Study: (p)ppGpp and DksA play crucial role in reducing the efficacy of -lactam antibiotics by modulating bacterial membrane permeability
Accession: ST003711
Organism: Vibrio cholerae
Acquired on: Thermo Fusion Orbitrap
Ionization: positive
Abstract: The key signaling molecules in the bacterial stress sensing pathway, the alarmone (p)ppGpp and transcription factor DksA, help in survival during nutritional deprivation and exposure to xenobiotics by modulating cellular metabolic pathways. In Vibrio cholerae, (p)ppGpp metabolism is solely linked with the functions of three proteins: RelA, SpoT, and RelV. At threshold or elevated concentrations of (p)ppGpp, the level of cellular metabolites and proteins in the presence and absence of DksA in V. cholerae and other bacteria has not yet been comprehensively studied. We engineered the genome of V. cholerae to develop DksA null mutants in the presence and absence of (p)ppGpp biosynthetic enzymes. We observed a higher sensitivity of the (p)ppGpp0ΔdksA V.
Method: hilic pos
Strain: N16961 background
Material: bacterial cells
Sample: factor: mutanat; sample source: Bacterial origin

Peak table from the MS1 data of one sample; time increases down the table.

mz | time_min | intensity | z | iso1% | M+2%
78.9558 | 5.86 | 9.9e3 | - | - | -
318.7247 | 5.86 | 8.5e3 | - | - | -
202.9693 | 5.86 | 7.3e3 | - | - | -
220.9414 | 5.86 | 7.2e3 | - | - | -
332.1817 | 5.86 | 6.4e3 | - | - | -
296.9276 | 5.86 | 6.1e3 | - | - | -
329.1725 | 5.86 | 6.0e3 | - | - | -
463.2399 | 5.86 | 5.7e3 | - | - | -
243.1340 | 5.86 | 5.5e3 | - | - | -
125.1074 | 5.86 | 5.5e3 | - | - | -
162.8995 | 5.86 | 5.2e3 | - | - | -
235.1904 | 5.86 | 5.0e3 | - | - | -
286.2377 | 5.86 | 4.9e3 | - | - | -
335.0043 | 5.89 | 4.8e4 | - | - | -
223.1189 | 5.89 | 2.7e4 | - | - | -
372.9602 | 5.89 | 2.3e4 | - | - | -
319.0304 | 5.89 | 1.8e4 | - | - | -
178.8735 | 5.89 | 1.5e4 | - | - | -
235.9932 | 5.89 | 1.1e4 | - | - | -
280.0967 | 5.89 | 1.1e4 | - | - | -
542.0687 | 5.89 | 1.0e4 | - | - | -
279.1007 | 5.89 | 1.0e4 | - | - | -
244.7920 | 5.89 | 8.4e3 | - | - | -
323.0987 | 5.89 | 6.0e3 | - | - | -
132.1496 | 5.89 | 5.4e3 | - | - | -
144.9275 | 5.89 | 4.9e3 | - | - | -
274.2459 | 5.89 | 4.8e3 | - | - | -
207.0976 | 5.92 | 2.6e4 | - | - | -
275.1602 | 5.92 | 2.2e4 | - | - | -
848.0891 | 5.92 | 1.2e4 | - | - | -
251.2047 | 5.92 | 7.9e3 | - | - | -
269.1497 | 5.92 | 6.9e3 | - | - | -
250.1649 | 5.92 | 6.7e3 | - | - | -
306.3003 | 5.92 | 5.0e3 | - | - | -
161.0921 | 5.95 | 5.8e4 | - | - | -
248.8965 | 5.95 | 5.3e4 | - | - | -
810.1331 | 5.95 | 5.2e4 | 1 | 35 | -
318.1660 | 5.95 | 4.8e4 | - | - | -
139.0979 | 5.95 | 3.7e4 | - | - | -
299.1005 | 5.95 | 2.2e4 | - | - | -
392.9851 | 5.95 | 1.7e4 | - | - | -
348.1766 | 5.95 | 1.7e4 | - | - | -
592.0942 | 5.95 | 1.5e4 | - | - | -
394.9646 | 5.95 | 1.5e4 | - | - | -
245.1497 | 5.95 | 1.5e4 | - | - | -
430.9236 | 5.95 | 1.4e4 | - | - | -
472.6918 | 5.95 | 1.0e4 | - | - | -
163.0713 | 5.95 | 8.5e3 | - | - | -
248.1858 | 5.95 | 7.6e3 | - | - | -
321.0825 | 5.95 | 7.1e3 | - | - | -
99.1170 | 5.95 | 5.2e3 | - | - | -
116.0166 | 5.95 | 5.2e3 | - | - | -
194.9666 | 5.98 | 3.8e4 | - | - | -
232.9225 | 5.98 | 3.6e4 | - | - | -
392.9676 | 5.98 | 3.3e4 | - | - | -
768.1224 | 5.98 | 3.0e4 | - | - | -
359.0072 | 5.98 | 2.8e4 | - | - | -
390.9882 | 5.98 | 1.5e4 | - | - | -
344.0912 | 5.98 | 1.3e4 | - | - | -
212.9387 | 5.98 | 1.1e4 | - | - | -
396.9631 | 5.98 | 1.1e4 | - | - | -
356.1219 | 5.98 | 1.1e4 | - | - | -
432.9201 | 5.98 | 9.9e3 | - | - | -
191.1030 | 5.98 | 7.7e3 | - | - | -
309.2466 | 5.98 | 4.9e3 | - | - | -
276.1078 | 6.01 | 5.5e4 | - | - | -
470.0474 | 6.01 | 4.8e4 | - | - | -
117.1023 | 6.01 | 3.9e4 | - | - | -
673.9467 | 6.01 | 3.9e4 | - | - | -
246.1087 | 6.01 | 2.8e4 | - | - | -
657.9727 | 6.01 | 1.7e4 | - | - | -
193.0819 | 6.01 | 1.6e4 | - | - | -
923.2109 | 6.01 | 9.9e3 | - | - | -
620.0169 | 6.04 | 5.3e4 | - | - | -
630.0710 | 6.04 | 5.1e4 | - | - | -
668.0267 | 6.04 | 4.4e4 | - | - | -
355.0515 | 6.04 | 3.9e4 | - | - | -
500.0578 | 6.04 | 3.9e4 | - | - | -
220.0816 | 6.04 | 3.7e4 | - | - | -
258.0375 | 6.04 | 3.6e4 | - | - | -
923.7115 | 6.04 | 2.7e4 | - | - | -
410.9793 | 6.04 | 2.6e4 | - | - | -
518.0697 | 6.04 | 2.2e4 | - | - | -
558.0634 | 6.04 | 2.1e4 | - | - | -
637.9885 | 6.04 | 1.8e4 | - | - | -
530.0685 | 6.04 | 1.7e4 | - | - | -
371.0167 | 6.04 | 1.1e4 | - | - | -
334.1610 | 6.04 | 1.1e4 | - | - | -
299.1602 | 6.04 | 8.9e3 | - | - | -
480.1138 | 6.07 | 5.4e4 | - | - | -
189.1234 | 6.07 | 5.3e4 | - | - | -
333.0606 | 6.07 | 4.6e4 | - | - | -
148.0376 | 6.07 | 4.3e4 | - | - | -
457.1119 | 6.07 | 4.2e4 | - | - | -
375.1148 | 6.07 | 3.7e4 | - | - | -
148.0773 | 6.07 | 3.5e4 | - | - | -
300.0481 | 6.07 | 3.0e4 | - | - | -
286.0325 | 6.07 | 3.0e4 | - | - | -
227.0339 | 6.07 | 2.9e4 | - | - | -
923.4609 | 6.07 | 2.7e4 | - | - | -
